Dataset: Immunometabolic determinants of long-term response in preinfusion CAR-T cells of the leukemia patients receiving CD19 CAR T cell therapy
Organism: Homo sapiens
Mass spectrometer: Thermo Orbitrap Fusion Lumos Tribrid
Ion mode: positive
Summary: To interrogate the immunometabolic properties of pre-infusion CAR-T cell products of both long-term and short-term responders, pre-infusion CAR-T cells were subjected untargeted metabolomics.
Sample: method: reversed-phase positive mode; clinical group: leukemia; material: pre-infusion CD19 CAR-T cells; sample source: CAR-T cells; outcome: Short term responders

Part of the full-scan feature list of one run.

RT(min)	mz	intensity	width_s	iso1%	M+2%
10.31	408.3686	5.5e5	6	25	-
10.31	395.3633	5.1e5	4	33	-
10.31	319.2998	3.6e5	3	-	-
10.31	212.2009	2.3e5	3	-	-
10.31	672.5262	1.8e5	3	-	-
10.31	497.4244	1.7e5	7	-	-
10.31	627.9658	1.7e5	3	85	-
10.32	364.3423	2.4e5	6	-	-
10.32	218.1400	2.4e5	24	-	-
10.32	215.1038	2.3e5	10	-	-
10.32	256.2635	1.2e6	4	-	-
10.36	474.3128	1.7e5	3	-	-
10.37	286.2561	9.5e5	23	-	-
10.37	161.0821	9.4e5	5	-	-
10.37	512.4680	6.2e5	5	37	-
10.37	134.0712	4.3e5	12	-	-
10.37	167.0927	4.2e5	12	-	-
10.37	188.0931	3.8e5	12	-	-
10.37	120.0556	3.2e5	4	-	-
10.37	121.0634	2.7e5	7	-	-
10.37	135.0791	2.5e5	14	-	-
10.38	123.0793	1.0e6	4	-	-
10.38	189.1135	3.8e5	12	-	-
10.38	268.2387	2.4e5	4	-	-
10.38	125.0839	2.1e5	5	-	-
10.38	220.1193	1.8e5	12	-	-
10.38	149.0952	1.7e5	23	-	-
10.38	164.0818	1.6e5	28	-	-
10.38	159.0664	1.5e5	11	-	-
10.39	209.1536	8.2e5	3	-	-
10.39	173.1324	4.8e5	3	-	-
10.39	191.1431	4.4e5	3	-	-
10.39	208.1695	4.3e5	3	-	-
10.39	198.1852	4.1e5	3	-	-
10.39	163.1480	2.7e5	4	-	-
10.39	211.1692	1.7e5	10	-	-
10.40	164.1181	2.6e5	5	-	-
10.41	683.3474	8.5e5	2	-	-
10.41	325.2923	7.9e5	21	21	-
10.41	665.4332	2.3e5	3	-	-
10.41	586.4385	2.1e5	7	-	-
10.41	287.2594	1.8e5	20	-	-
10.41	706.3689	1.6e5	36	-	-
10.41	756.4364	1.5e5	2	-	-
10.42	178.2847	8.6e5	3	-	-
10.43	124.0522	4.1e5	6	-	-
10.43	756.3955	2.1e5	3	-	-
10.45	244.2456	1.1e6	24	-	-
10.46	459.2663	1.7e5	3	-	-
10.46	244.1909	7.0e5	4	-	-
10.48	115.1228	6.3e5	94	-	-
10.48	124.0520	4.9e5	4	-	-
10.48	455.3346	2.4e5	3	-	-
10.48	112.0178	1.5e5	7	-	-
10.49	129.0658	3.2e5	11	-	-
10.49	147.0666	2.3e5	9	-	-
10.49	160.0743	1.9e5	4	-	-
10.49	191.0927	1.6e5	7	-	-
10.50	126.1025	1.4e6	6	-	-
10.50	665.5000	1.2e6	6	80	-
10.50	177.1135	6.9e5	11	-	-
10.50	152.0818	3.9e5	11	-	-
10.50	193.1085	2.1e5	27	-	-
10.51	136.0868	1.5e6	7	9	-
10.51	111.0915	1.2e6	9	-	-
10.51	137.0821	1.2e6	18	-	-
10.51	138.1024	9.8e5	11	-	-
10.51	175.0978	8.2e5	18	-	-
10.51	134.0712	5.8e5	18	-	-
10.51	200.0931	4.3e5	7	-	-
10.51	138.0661	4.3e5	15	-	-
10.51	179.1292	3.9e5	4	-	-
10.51	189.1136	3.9e5	11	-	-
10.51	152.1182	3.9e5	4	-	-
10.51	178.2838	3.4e5	4	-	-
10.51	123.0916	2.9e5	16	-	-
10.51	206.1399	2.6e5	12	-	-
10.51	180.1245	2.5e5	8	-	-
10.51	194.1400	2.5e5	5	-	-
10.51	135.0791	2.4e5	3	-	-
10.52	179.0928	7.5e5	7	-	-
10.52	165.0770	4.5e5	10	-	-
10.52	483.4053	3.2e5	4	-	-
10.52	154.0975	3.0e5	11	-	-
10.52	219.1353	2.4e5	31	-	-
10.52	195.0877	1.9e5	25	-	-
10.52	197.1033	1.6e5	34	-	-
10.54	637.3057	9.0e5	3	34	-
10.54	710.3947	3.3e5	3	-	-
10.54	270.2612	2.8e5	20	-	-
10.54	203.1290	1.6e5	40	-	-
10.55	217.1196	1.2e6	9	-	-
10.55	654.3323	8.0e5	3	36	-
10.55	123.0804	6.0e5	19	-	-
10.55	1226.8068	3.1e5	5	74	40
10.55	169.1083	3.0e5	6	-	-
10.55	695.3589	2.4e5	2	-	-
10.57	123.0792	1.5e6	3	-	-
10.57	125.0820	3.5e5	15	-	-
10.57	352.3394	2.3e5	4	-	-
